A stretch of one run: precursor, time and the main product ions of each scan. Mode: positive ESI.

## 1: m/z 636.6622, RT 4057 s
ProductMz:
267.278 268.274 296.297 314.198 337.413 340.381 352.369 601.686 618.665 619.611
intensity:
0.129 0.106 0.182 0.083 0.112 0.125 0.162 0.220 1.000 0.559

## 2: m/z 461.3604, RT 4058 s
ProductMz:
99.099 113.143 141.092 149.021 155.124 289.080 303.197 307.183 321.181 443.418
intensity:
0.508 0.075 0.900 0.101 0.630 1.000 0.743 0.423 0.265 0.207

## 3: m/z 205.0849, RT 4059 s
ProductMz:
114.078 135.116 149.132 184.195 205.085
intensity:
0.692 0.843 1.000 0.569 0.770

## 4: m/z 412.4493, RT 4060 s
ProductMz:
282.315 283.322 284.330 300.325 368.424 412.450
intensity:
0.679 0.090 0.322 1.000 0.038 0.824

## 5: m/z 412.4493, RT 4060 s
ProductMz:
283.327 284.328 300.327 300.944
intensity:
0.533 0.346 1.000 0.032

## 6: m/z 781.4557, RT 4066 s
ProductMz:
339.967 389.422 390.240 407.415 722.691 725.569 746.770 762.191 763.145 764.246
intensity:
0.194 0.453 0.024 1.000 0.025 0.054 0.037 0.036 0.111 0.442

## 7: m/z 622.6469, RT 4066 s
ProductMz:
95.085 109.101 123.117 267.268 282.315 300.326 323.330 356.388 604.638 622.647
intensity:
0.027 0.031 0.039 0.153 0.048 0.043 0.135 0.030 0.368 1.000

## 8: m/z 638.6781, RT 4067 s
ProductMz:
313.322 314.364 562.710 563.664 583.489 585.697 602.605 603.659 620.723 621.678
intensity:
0.059 0.054 0.045 0.085 0.065 0.078 0.092 0.236 1.000 0.662

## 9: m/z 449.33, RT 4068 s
ProductMz:
85.096 99.124 141.137 289.126 290.232 291.232 308.216 309.244 365.382 431.451
intensity:
0.035 0.040 0.110 0.047 0.137 0.147 0.045 0.050 1.000 0.192

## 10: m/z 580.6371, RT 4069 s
ProductMz:
272.299 300.348 314.349 324.345 328.375 356.395 519.599 520.556 562.660 563.631
intensity:
0.462 0.696 0.330 0.268 0.678 0.428 0.210 0.255 1.000 0.699

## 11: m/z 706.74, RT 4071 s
ProductMz:
95.085 97.101 109.101 111.116 123.116 184.073 688.707 706.737
intensity:
0.023 0.025 0.024 0.022 0.028 1.000 0.038 0.200

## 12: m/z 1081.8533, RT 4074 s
ProductMz:
473.334 669.493 780.752 781.674 981.690 1022.069 1023.849 1050.016 1063.984 1064.933
intensity:
0.184 0.170 0.215 0.520 0.139 0.207 0.320 0.130 1.000 0.216

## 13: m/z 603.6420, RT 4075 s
ProductMz:
165.186 247.246 265.242 321.372 519.613 529.617 545.711 561.614 567.632 585.633
intensity:
0.079 0.067 0.319 0.088 0.078 0.082 0.069 0.085 0.083 1.000

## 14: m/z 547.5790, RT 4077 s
ProductMz:
123.080 151.168 179.193 282.331 292.350 296.328 421.489 463.498 529.567 530.581
intensity:
0.088 0.124 0.088 0.127 0.122 0.119 0.093 0.099 1.000 0.918

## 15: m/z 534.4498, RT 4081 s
ProductMz:
264.253 265.259 266.287 280.309 294.261 308.314 504.588 506.581 516.559 517.535
intensity:
0.312 0.379 0.749 0.176 0.189 1.000 0.548 0.375 0.474 0.194

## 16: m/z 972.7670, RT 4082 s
ProductMz:
353.211 355.237 383.208 399.228 437.416 439.360 467.357 483.350 609.487 814.720
intensity:
0.163 0.145 0.237 0.136 0.170 0.414 1.000 0.331 0.283 0.205

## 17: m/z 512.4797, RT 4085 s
ProductMz:
511.921 512.582
intensity:
0.119 1.000

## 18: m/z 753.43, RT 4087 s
ProductMz:
340.000 361.374 379.361 641.586 695.929 696.714 697.636 734.746 735.761 736.449
intensity:
0.044 0.080 0.226 0.073 0.037 0.270 1.000 0.052 0.135 0.105

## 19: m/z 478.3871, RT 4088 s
ProductMz:
111.132 123.119 168.134 309.338 352.420 380.297 432.838 433.440 460.494 461.305
intensity:
0.118 0.108 0.063 0.081 0.109 0.061 0.069 0.396 1.000 0.240

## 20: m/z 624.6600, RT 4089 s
ProductMz:
267.329 268.328 296.363 324.393 325.377 536.628 589.718 605.823 606.785 607.727
intensity:
0.334 0.402 0.241 0.619 0.177 0.213 0.261 0.210 1.000 0.472

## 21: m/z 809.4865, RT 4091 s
ProductMz:
339.980 417.418 435.428 792.300
intensity:
0.139 0.471 1.000 0.216

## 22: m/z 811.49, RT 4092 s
ProductMz:
340.005 417.460 418.488 419.510 435.436 436.472 437.460 792.762 793.726 794.518
intensity:
0.211 0.518 0.456 0.385 1.000 0.992 0.813 0.195 0.407 0.373

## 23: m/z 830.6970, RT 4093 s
ProductMz:
184.001 645.625 689.675 812.818 813.777
intensity:
1.000 0.022 0.073 0.086 0.020

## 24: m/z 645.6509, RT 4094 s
ProductMz:
435.450 449.443 463.448 477.492 491.483 505.542 519.507 561.611 609.692 627.703
intensity:
0.103 0.101 0.100 0.112 0.108 0.114 0.121 0.111 0.109 1.000

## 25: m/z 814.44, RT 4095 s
ProductMz:
95.085 125.000 184.073 185.076 313.273 339.288 423.383 543.437 629.549 814.442
intensity:
0.037 0.036 1.000 0.075 0.061 0.107 0.043 0.041 0.057 0.237

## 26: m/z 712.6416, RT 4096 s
ProductMz:
439.448 467.449 495.487 496.108 523.540
intensity:
0.514 0.878 1.000 0.033 0.067

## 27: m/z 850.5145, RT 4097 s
ProductMz:
184.055 495.431 549.609 576.667 577.601 792.997 794.815 815.886 833.040 833.905
intensity:
0.433 0.202 0.177 0.212 0.313 0.178 0.313 0.441 1.000 0.352

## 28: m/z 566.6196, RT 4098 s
ProductMz:
139.131 153.136 267.276 282.343 300.351 356.422 370.413 547.906 548.851 549.620
intensity:
0.031 0.032 0.033 0.133 0.534 0.031 0.082 0.043 0.215 1.000

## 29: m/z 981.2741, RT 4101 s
ProductMz:
147.065 149.044 221.084 225.043 281.050 299.061 341.017 355.069 357.067 359.028
intensity:
0.344 0.750 1.000 0.518 0.899 0.588 0.757 0.724 0.374 0.470

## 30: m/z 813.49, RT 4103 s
ProductMz:
184.023 342.167 418.468 419.515 436.482 437.534 438.472 794.991 795.836 796.793
intensity:
0.668 0.129 0.140 0.282 0.338 0.589 0.140 0.279 1.000 0.379

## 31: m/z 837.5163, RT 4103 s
ProductMz:
184.073 185.076 340.003 341.998 654.615 669.504 725.560 778.604 781.625 819.751
intensity:
0.945 0.102 0.052 0.056 0.079 0.081 1.000 0.060 0.475 0.114

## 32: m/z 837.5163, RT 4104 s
ProductMz:
524.656 652.710 725.681 763.822 777.879 778.837 781.824 819.138 819.916 820.608
intensity:
0.042 0.229 0.084 0.027 0.036 0.087 1.000 0.083 0.262 0.151

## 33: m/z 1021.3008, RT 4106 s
ProductMz:
524.733 525.742 614.614 615.685 659.773 961.993 964.125 977.151 1004.078 1005.099
intensity:
0.181 0.263 0.149 0.219 0.422 0.168 0.265 0.172 1.000 0.888

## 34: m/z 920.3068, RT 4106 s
ProductMz:
147.065 149.044 184.073 207.032 221.084 225.042 239.094 281.050 295.102 299.061
intensity:
0.142 0.426 0.227 0.257 1.000 0.609 0.276 0.431 0.197 0.260

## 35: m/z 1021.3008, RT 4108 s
ProductMz:
496.528 497.658 524.699 525.687 613.624 614.644 630.607 658.726 1003.047 1004.122
intensity:
0.625 0.370 0.517 0.403 0.404 0.335 0.324 0.384 0.719 1.000

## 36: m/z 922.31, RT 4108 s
ProductMz:
149.044 184.073 207.032 221.084 225.042 239.094 281.050 299.062 319.223 639.493
intensity:
0.620 0.915 0.340 1.000 0.758 0.272 0.450 0.256 0.254 0.390

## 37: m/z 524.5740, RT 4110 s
ProductMz:
356.434 507.607
intensity:
0.349 1.000

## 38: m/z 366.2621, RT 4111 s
ProductMz:
219.249 255.131 282.174 309.021 311.369 320.335 322.347 330.237 348.269 349.286
intensity:
0.138 0.172 0.275 0.559 0.122 0.223 0.394 0.243 1.000 0.868

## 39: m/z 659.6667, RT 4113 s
ProductMz:
309.324 323.386 351.351 365.377 393.396 407.377 421.466 449.484 623.718 641.739
intensity:
0.073 0.074 0.087 0.075 0.078 0.090 0.073 0.073 0.093 1.000

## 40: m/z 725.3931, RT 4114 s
ProductMz:
339.996 351.364 364.214 365.264 669.632 688.785 689.758 706.796 707.762 708.471
intensity:
0.084 0.304 0.066 0.049 0.049 0.081 0.052 0.984 1.000 0.192

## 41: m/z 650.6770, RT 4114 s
ProductMz:
267.268 295.299 323.330 328.356 338.341 340.357 351.361 356.386 632.669 650.679
intensity:
0.026 0.295 0.297 0.022 0.018 0.019 0.028 0.020 0.138 1.000

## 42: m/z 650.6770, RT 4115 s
ProductMz:
295.279 323.345 326.396 356.345 537.662 562.656 615.642 622.701 632.727 633.685
intensity:
0.492 0.562 0.049 0.078 0.071 0.049 0.056 0.056 1.000 0.556

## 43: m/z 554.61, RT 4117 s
ProductMz:
297.222 298.354 535.256 536.687 538.884
intensity:
0.218 0.150 0.040 1.000 0.032

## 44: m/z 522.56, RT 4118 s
ProductMz:
300.346 504.510 505.599
intensity:
0.520 1.000 0.490

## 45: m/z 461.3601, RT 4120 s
ProductMz:
85.098 99.070 141.079 149.025 155.101 289.153 303.097 307.208 321.181 443.407
intensity:
0.442 0.565 0.895 0.138 0.632 1.000 0.978 0.399 0.356 0.186

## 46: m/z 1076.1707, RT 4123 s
ProductMz:
268.299 296.331 297.334 524.576 525.579 526.582 535.599 552.607 553.610 554.613
intensity:
0.041 0.116 0.051 0.830 0.932 0.149 0.023 0.816 1.000 0.178

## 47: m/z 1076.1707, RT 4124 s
ProductMz:
524.723 525.603 552.749 553.608
intensity:
0.922 0.812 0.996 1.000

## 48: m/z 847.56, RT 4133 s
ProductMz:
184.059 321.987 333.317 473.541 491.524 662.618 828.950 829.915 830.605
intensity:
0.067 0.116 0.022 0.534 1.000 0.121 0.054 0.109 0.111

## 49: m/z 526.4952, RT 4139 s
ProductMz:
525.937 526.571
intensity:
0.119 1.000

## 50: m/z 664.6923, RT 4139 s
ProductMz:
95.085 97.101 109.101 111.117 123.116 137.131 352.391 496.268 552.332 590.658
intensity:
1.000 0.533 0.746 0.305 0.561 0.265 0.359 0.482 0.361 0.340

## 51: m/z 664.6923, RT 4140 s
ProductMz:
167.078 552.383 590.689 607.478 608.391 611.645 629.638 646.685 647.646 664.691
intensity:
0.033 0.033 0.040 0.040 0.274 0.109 1.000 0.201 0.356 0.701

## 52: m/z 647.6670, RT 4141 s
ProductMz:
95.085 97.101 107.085 109.101 111.116 121.101 123.116 137.132 149.132 151.148
intensity:
0.592 1.000 0.204 0.979 0.543 0.238 0.477 0.268 0.325 0.241

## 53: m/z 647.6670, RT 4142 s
ProductMz:
149.122 191.168 373.417 391.420 589.657 597.683 611.686 615.730 629.707 630.777
intensity:
0.057 0.082 0.316 0.564 0.290 0.106 0.393 0.066 1.000 0.080

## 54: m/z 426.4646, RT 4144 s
ProductMz:
324.362 338.377 339.385 340.393 356.388 382.440 426.465
intensity:
0.022 0.864 0.071 0.084 0.663 0.035 1.000

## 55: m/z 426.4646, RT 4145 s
ProductMz:
324.398 339.402 340.403 356.427
intensity:
0.035 1.000 0.091 0.970

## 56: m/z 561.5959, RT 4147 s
ProductMz:
123.099 165.143 365.318 379.369 393.396 421.429 477.517 505.555 543.571 561.595
intensity:
0.109 0.123 0.115 0.121 0.126 0.111 0.110 0.128 0.820 1.000

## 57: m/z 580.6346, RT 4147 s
ProductMz:
268.299 272.294 282.315 296.330 300.325 324.362 328.357 352.392 562.627 580.637
intensity:
0.011 0.007 0.020 0.048 0.134 0.024 0.009 0.011 0.034 1.000

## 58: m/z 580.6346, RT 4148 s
ProductMz:
282.337 296.372 300.363 301.343 324.377 328.368 342.357 356.422 562.756 563.667
intensity:
0.088 0.145 0.724 0.085 0.077 0.064 0.079 0.062 0.651 1.000

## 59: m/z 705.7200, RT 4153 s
ProductMz:
184.010 579.337 645.763 669.673 670.810 673.563 686.952 687.747 688.707 705.722
intensity:
0.110 0.043 0.045 0.079 0.061 0.058 0.047 1.000 0.220 0.541

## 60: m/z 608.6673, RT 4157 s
ProductMz:
282.328 300.340 301.330 352.410 356.441 548.623 590.722 591.711
intensity:
0.065 1.000 0.055 0.164 0.525 0.300 0.584 0.273

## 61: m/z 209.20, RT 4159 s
ProductMz:
139.128 145.117 149.037 151.133 166.977 168.031 191.190
intensity:
0.084 0.023 1.000 0.025 0.453 0.021 0.751

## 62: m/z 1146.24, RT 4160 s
ProductMz:
538.574 552.656 553.583 592.786 593.761 594.701 595.450 608.771 622.812 1128.082
intensity:
0.026 0.579 0.051 0.039 0.107 1.000 0.033 0.076 0.027 0.039

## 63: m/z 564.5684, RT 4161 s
ProductMz:
270.279 282.315 298.310 299.313 326.341
intensity:
0.021 0.126 1.000 0.028 0.125

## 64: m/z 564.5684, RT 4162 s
ProductMz:
270.315 298.338 298.947 308.349 326.347
intensity:
0.020 1.000 0.022 0.069 0.213

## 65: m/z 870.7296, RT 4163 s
ProductMz:
95.085 97.101 109.101 123.117 184.073 367.283 439.340 467.371 523.470 551.502
intensity:
0.120 0.055 0.138 0.056 1.000 0.045 0.073 0.088 0.139 0.128

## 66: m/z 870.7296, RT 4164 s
ProductMz:
437.325 439.338 455.330 467.342 483.373 523.461 551.492 683.564 711.636 852.895
intensity:
0.209 0.497 0.206 0.514 0.286 0.856 1.000 0.344 0.247 0.258

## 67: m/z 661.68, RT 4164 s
ProductMz:
95.085 97.101 109.101 111.116 121.101 123.116 125.132 137.132 149.132 643.671
intensity:
0.649 0.754 0.948 0.669 0.412 1.000 0.377 0.566 0.519 0.991

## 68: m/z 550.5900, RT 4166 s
ProductMz:
266.270 270.189 282.345 294.307 300.325 532.581 533.536
intensity:
0.177 0.158 0.191 0.146 1.000 0.817 0.582

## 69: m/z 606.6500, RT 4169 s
ProductMz:
284.306 300.337 356.409 522.589 588.658 589.697
intensity:
1.000 0.593 0.662 0.096 0.973 0.501

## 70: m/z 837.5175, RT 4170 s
ProductMz:
340.001 445.459 462.401 463.464 464.403 819.844 820.573
intensity:
0.180 0.625 0.034 1.000 0.024 0.057 0.146

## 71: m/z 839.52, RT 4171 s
ProductMz:
339.981 445.463 446.509 447.479 463.485 464.496 465.483 792.614 821.865 822.506
intensity:
0.164 0.475 0.306 0.574 0.910 0.632 1.000 0.282 0.242 0.380

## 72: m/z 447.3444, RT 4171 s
ProductMz:
141.126 149.097 287.919 289.099 307.172
intensity:
0.957 0.069 0.030 1.000 0.328

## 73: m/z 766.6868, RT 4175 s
ProductMz:
467.474 493.501 495.479 507.605 509.495 521.529 523.519 549.548 577.593 749.761
intensity:
0.500 0.292 0.855 0.042 0.059 1.000 0.186 0.346 0.155 0.151

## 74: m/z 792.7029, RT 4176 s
ProductMz:
493.430 495.469 519.548 521.468 535.507 547.444 549.471 575.502 775.106 775.742
intensity:
0.115 0.041 0.033 1.000 0.032 0.356 0.080 0.055 0.027 0.158

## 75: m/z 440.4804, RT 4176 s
ProductMz:
244.263 254.284 282.315 310.346 311.354 312.362 328.356 384.419 396.455 440.481
intensity:
0.111 0.048 0.032 0.687 0.037 0.319 1.000 0.075 0.037 0.467

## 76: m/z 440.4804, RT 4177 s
ProductMz:
240.298 244.282 254.278 311.367 312.382 356.440 384.427 396.466 422.394 423.306
intensity:
0.035 0.564 0.068 1.000 0.706 0.051 0.240 0.171 0.046 0.045

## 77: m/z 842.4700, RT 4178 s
ProductMz:
521.524 523.565 543.602 549.553 569.537 571.544 577.615 597.556 825.203 825.852
intensity:
0.949 0.158 0.129 0.158 0.168 0.216 0.500 0.287 0.296 1.000

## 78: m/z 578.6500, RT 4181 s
ProductMz:
294.314 309.334 312.326 324.361 560.613
intensity:
0.654 0.285 0.410 0.644 1.000

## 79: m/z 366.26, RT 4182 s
ProductMz:
95.085 124.979 171.058 197.059 236.963 321.297 364.433 366.259
intensity:
0.606 0.468 0.552 1.000 0.479 0.673 0.485 0.881

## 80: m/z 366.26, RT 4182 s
ProductMz:
159.181 240.286 255.282 268.251 271.236 302.963 307.291 309.128 311.210 331.342
intensity:
0.340 0.721 0.471 0.573 0.268 0.244 0.271 0.705 1.000 0.570

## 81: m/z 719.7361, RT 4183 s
ProductMz:
184.062 578.507 659.830 661.768 663.795 683.787 684.790 687.903 701.738 702.775
intensity:
0.114 0.066 0.080 0.039 0.068 0.189 0.134 0.052 1.000 0.781

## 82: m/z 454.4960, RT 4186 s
ProductMz:
216.232 282.315 283.322 284.330 300.325 410.471 454.497
intensity:
0.165 0.604 0.046 0.348 1.000 0.032 0.348

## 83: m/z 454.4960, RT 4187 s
ProductMz:
300.369 399.157
intensity:
1.000 0.031

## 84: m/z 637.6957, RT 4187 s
ProductMz:
259.205 300.325 301.328 324.361 325.365 352.391 353.396 591.625 619.695 637.701
intensity:
0.209 0.044 0.029 0.056 0.050 0.042 0.051 0.120 0.089 1.000

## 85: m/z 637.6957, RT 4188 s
ProductMz:
259.273 300.318 544.702 581.321 590.717 591.674 602.629 619.602 620.656 629.296
intensity:
0.349 0.113 0.095 0.216 0.125 0.793 0.117 0.561 1.000 0.100

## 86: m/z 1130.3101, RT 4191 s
ProductMz:
281.067 341.006 355.043 356.059 357.053 429.074 430.098 431.085 552.650 578.640
intensity:
0.354 0.311 0.899 0.394 0.319 1.000 0.474 0.558 0.771 0.996

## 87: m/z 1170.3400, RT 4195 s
ProductMz:
561.947 586.571 713.714 828.051 984.229 1041.849 1111.006 1152.306 1153.244 1162.067
intensity:
0.286 0.242 0.268 0.287 0.269 0.390 0.257 1.000 0.606 0.284

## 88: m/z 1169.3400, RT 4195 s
ProductMz:
540.496 878.485 914.004 993.191 1067.329 1109.249 1112.403 1137.397 1151.253 1152.345
intensity:
0.300 0.271 0.376 0.224 0.304 0.433 0.423 0.260 1.000 0.411

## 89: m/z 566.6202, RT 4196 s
ProductMz:
254.284 282.315 296.331 300.325 310.346 324.362 352.393 548.611 549.615 566.620
intensity:
0.142 0.087 0.086 0.052 0.081 0.072 0.152 0.150 0.025 1.000

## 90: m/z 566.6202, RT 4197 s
ProductMz:
254.286 282.337 300.371 412.416 548.647 549.644
intensity:
0.090 0.105 0.282 0.226 1.000 0.577

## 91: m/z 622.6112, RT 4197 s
ProductMz:
267.297 282.331 298.357 300.351 323.359 370.365 591.707 592.795 604.703 605.678
intensity:
0.208 1.000 0.091 0.171 0.242 0.234 0.110 0.088 0.405 0.738

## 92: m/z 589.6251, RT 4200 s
ProductMz:
151.149 193.168 351.340 365.409 421.434 435.442 449.459 505.572 519.553 571.638
intensity:
0.158 0.130 0.119 0.115 0.138 0.137 0.117 0.148 0.140 1.000

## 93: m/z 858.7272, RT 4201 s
ProductMz:
184.079 536.528 537.557 565.594 620.653 717.879 798.963 840.145 841.004 841.899
intensity:
1.000 0.046 0.053 0.033 0.034 0.029 0.028 0.073 0.205 0.183

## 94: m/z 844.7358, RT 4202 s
ProductMz:
521.496 545.490 547.502 549.513 571.535 573.544 575.536 599.552 809.727 827.726
intensity:
0.164 0.198 0.331 0.175 0.094 0.558 0.153 0.266 0.154 1.000

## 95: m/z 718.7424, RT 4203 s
ProductMz:
577.540 662.745 665.723 682.776 683.808 700.801 701.748
intensity:
0.039 0.050 0.021 0.039 0.092 0.282 1.000

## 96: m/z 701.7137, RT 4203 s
ProductMz:
95.085 97.101 109.101 111.116 113.059 123.116 137.096 137.132 151.148 155.106
intensity:
0.589 0.390 1.000 0.341 0.696 0.858 0.341 0.731 0.582 0.370

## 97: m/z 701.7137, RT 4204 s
ProductMz:
309.349 323.297 337.391 351.340 365.309 407.340 477.450 491.540 665.700 683.733
intensity:
0.072 0.092 0.073 0.084 0.088 0.078 0.082 0.078 0.092 1.000

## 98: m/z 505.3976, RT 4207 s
ProductMz:
109.100 123.117 137.132 151.147 221.820 248.997 268.300
intensity:
1.000 0.339 0.554 0.523 0.277 0.298 0.363

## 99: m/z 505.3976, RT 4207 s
ProductMz:
137.092 193.238 239.252 263.320 347.404 351.402 389.279 477.707 487.517 488.376
intensity:
0.060 0.065 0.048 0.049 0.051 0.065 0.050 0.057 1.000 0.187

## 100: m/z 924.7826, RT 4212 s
ProductMz:
439.408 467.424 491.447 493.446 509.452 577.596 593.579 737.656 748.761 765.688
intensity:
0.243 1.000 0.255 0.355 0.563 0.872 0.440 0.578 0.491 0.455

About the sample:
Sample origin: Homo sapiens
Acquired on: LTQ Orbitrap Velos
Preparation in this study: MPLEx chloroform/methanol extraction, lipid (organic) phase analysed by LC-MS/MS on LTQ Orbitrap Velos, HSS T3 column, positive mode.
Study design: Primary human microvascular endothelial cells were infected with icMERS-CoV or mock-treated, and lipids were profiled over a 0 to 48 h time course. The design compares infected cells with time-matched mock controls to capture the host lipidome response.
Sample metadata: time: 24 h; material: primary human microvascular endothelial cells; method: lipidomics, positive mode, HSS T3 column, LTQ Orbitrap Velos; treatment: icMERS-CoV infection; extract: MPLEx chloroform phase (lipids)
Dataset: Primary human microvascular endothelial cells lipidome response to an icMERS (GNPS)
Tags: omics, lipidomics, MERS-CoV
Accession: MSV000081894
